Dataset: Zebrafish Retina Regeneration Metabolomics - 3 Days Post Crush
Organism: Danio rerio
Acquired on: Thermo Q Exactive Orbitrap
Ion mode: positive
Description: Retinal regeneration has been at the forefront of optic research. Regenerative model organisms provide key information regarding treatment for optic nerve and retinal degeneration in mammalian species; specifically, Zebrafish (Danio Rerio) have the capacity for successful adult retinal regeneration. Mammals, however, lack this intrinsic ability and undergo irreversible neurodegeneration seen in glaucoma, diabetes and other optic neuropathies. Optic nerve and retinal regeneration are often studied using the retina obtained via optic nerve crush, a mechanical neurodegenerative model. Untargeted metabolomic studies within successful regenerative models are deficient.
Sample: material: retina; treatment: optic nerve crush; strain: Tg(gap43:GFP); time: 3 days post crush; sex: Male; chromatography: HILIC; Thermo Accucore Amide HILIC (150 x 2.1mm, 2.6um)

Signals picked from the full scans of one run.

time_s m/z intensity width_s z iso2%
378 242.113 5.7e5 4 - -
378 258.025 3.0e5 6 - -
378 266.115 2.4e5 15 - -
378 253.180 2.2e5 64 - -
378 331.002 1.6e5 14 - -
378 247.227 1.5e5 15 - -
379 118.086 1.2e6 17 - -
379 159.076 9.0e5 4 - -
379 138.066 9.0e5 5 - -
379 680.175 7.8e5 4 - -
379 468.133 6.6e5 4 - -
379 160.048 5.2e5 5 - -
379 221.066 5.0e5 5 - -
379 94.053 4.9e5 6 - -
379 140.058 3.7e5 5 - -
379 111.069 3.5e5 6 - -
379 83.061 3.3e5 4 - -
379 172.097 3.2e5 4 - -
379 455.096 2.4e5 4 - -
379 446.151 2.4e5 4 - -
379 477.087 2.2e5 4 - -
379 166.086 2.2e5 6 - -
379 181.074 2.1e5 6 - -
379 197.210 1.8e5 7 - -
379 87.723 1.7e5 6 - -
379 155.070 1.7e5 14 - -
379 143.107 1.6e5 29 - -
379 163.039 1.6e5 14 - -
379 91.866 1.5e5 9 - -
380 439.131 2.6e6 5 1 -
380 461.113 2.4e6 5 1 -
380 79.022 1.5e6 7 - -
380 109.076 1.2e6 12 1 -
380 238.041 5.0e5 5 - -
380 153.089 4.2e5 4 - -
380 314.084 2.8e5 7 - -
380 418.146 2.0e5 4 - -
380 157.074 1.7e5 5 - -
380 284.294 1.7e5 15 - -
380 87.720 1.7e5 7 - -
